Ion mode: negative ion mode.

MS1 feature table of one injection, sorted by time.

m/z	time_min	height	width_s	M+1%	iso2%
925.200	13.75	7.1e0	4	-	-
170.834	13.76	3.4e1	24	-	-
430.793	13.76	6.1e0	4	-	-
114.939	13.77	2.0e1	12	-	-
101.933	13.78	1.5e1	9	-	-
132.871	13.78	8.1e0	3	-	-
1022.285	13.78	3.0e0	4	-	-
197.856	13.78	1.4e1	3	-	-
486.295	13.78	1.2e1	3	-	-
739.426	13.78	9.1e0	8	-	-
321.218	13.78	8.3e0	4	-	-
705.418	13.79	8.1e0	4	-	-
216.859	13.80	1.3e1	7	-	-
118.901	13.80	1.0e1	7	-	-
127.870	13.80	8.1e0	5	-	-
741.495	13.80	5.1e0	4	-	-
963.593	13.80	4.1e0	4	-	-
168.839	13.81	2.5e1	9	-	-
216.851	13.81	1.6e1	5	-	-
263.159	13.81	1.1e1	3	-	-
172.832	13.82	2.8e1	15	-	-
113.930	13.82	1.4e1	3	-	-
138.867	13.82	3.0e0	5	-	-
134.895	13.84	4.5e1	42	-	-
103.920	13.84	5.1e0	6	-	-
114.933	13.85	1.8e1	5	-	-
112.984	13.85	1.2e1	8	-	-
208.836	13.86	1.0e1	3	-	-
162.987	13.86	4.1e0	4	-	-
485.281	13.87	3.6e1	7	-	-
208.820	13.87	1.4e1	4	-	-
741.481	13.87	6.1e0	3	-	-
405.272	13.88	2.9e1	7	-	-
216.854	13.88	1.7e1	3	-	-
163.898	13.88	5.0e0	5	-	-
137.010	13.89	2.3e1	14	-	-
418.798	13.89	3.0e0	4	-	-
174.830	13.89	1.1e1	6	-	-
176.869	13.89	9.5e0	4	-	-
178.863	13.89	7.1e0	5	-	-
705.460	13.90	1.4e1	5	-	-
777.447	13.90	5.1e0	5	-	-
172.828	13.91	2.6e1	4	-	-
485.291	13.92	3.6e1	3	-	-
326.175	13.92	3.1e0	4	-	-
447.256	13.93	1.5e1	4	-	-
293.176	13.94	1.8e1	5	-	-
155.863	13.94	4.1e0	6	-	-
120.901	13.95	6.0e0	4	-	-
153.876	13.96	6.1e0	5	-	-
102.931	13.97	1.1e1	3	-	-
234.814	13.97	8.5e0	7	-	-
118.930	13.98	1.5e1	5	-	-
125.875	13.98	7.1e0	5	-	-
199.855	13.99	2.6e1	16	-	-
263.165	13.99	1.0e1	6	-	-
176.859	13.99	9.1e0	4	-	-
465.304	13.99	9.1e0	7	-	-
709.445	14.00	4.1e0	4	-	-
118.904	14.01	9.5e0	4	-	-
159.874	14.01	7.1e0	3	-	-
485.286	14.02	3.3e1	11	-	-
172.832	14.03	3.1e1	5	-	-
199.799	14.03	7.1e0	3	-	-
706.455	14.03	6.0e0	4	-	-
737.397	14.04	1.7e1	8	-	-
112.987	14.04	1.6e1	4	-	-
128.929	14.04	6.1e0	4	-	-
144.922	14.05	2.0e1	10	-	-
782.421	14.05	1.1e1	7	-	-
368.981	14.05	7.6e0	4	-	-
114.937	14.06	2.1e1	4	-	-
312.749	14.06	4.1e0	3	-	-
274.794	14.07	7.1e0	4	-	-
206.978	14.07	7.1e0	9	-	-
921.462	14.07	3.0e0	4	-	-
136.893	14.08	2.1e1	13	-	-
101.934	14.09	1.6e1	6	-	-
160.840	14.09	9.1e0	3	-	-
425.256	14.09	8.2e0	5	-	-
325.181	14.10	2.8e1	3	-	-
125.926	14.10	2.6e1	10	-	-
113.929	14.10	1.4e1	4	-	-
485.279	14.11	3.4e1	14	-	-
833.407	14.11	5.2e0	5	-	-
405.270	14.12	2.3e1	3	-	-
114.933	14.12	1.6e1	3	-	-
208.828	14.13	1.1e1	3	-	-
161.873	14.13	9.0e0	5	-	-
135.893	14.13	7.5e0	5	-	-
123.903	14.13	6.1e0	8	-	-
759.453	14.13	3.3e0	3	-	-
195.807	14.14	1.2e1	4	-	-
125.876	14.14	9.1e0	4	-	-
137.008	14.15	1.8e1	3	-	-
824.495	14.16	1.2e1	4	-	-
794.478	14.16	8.1e0	4	-	-
118.927	14.18	1.4e1	8	-	-
210.828	14.20	8.1e0	3	-	-
325.188	14.21	3.8e1	9	-	-
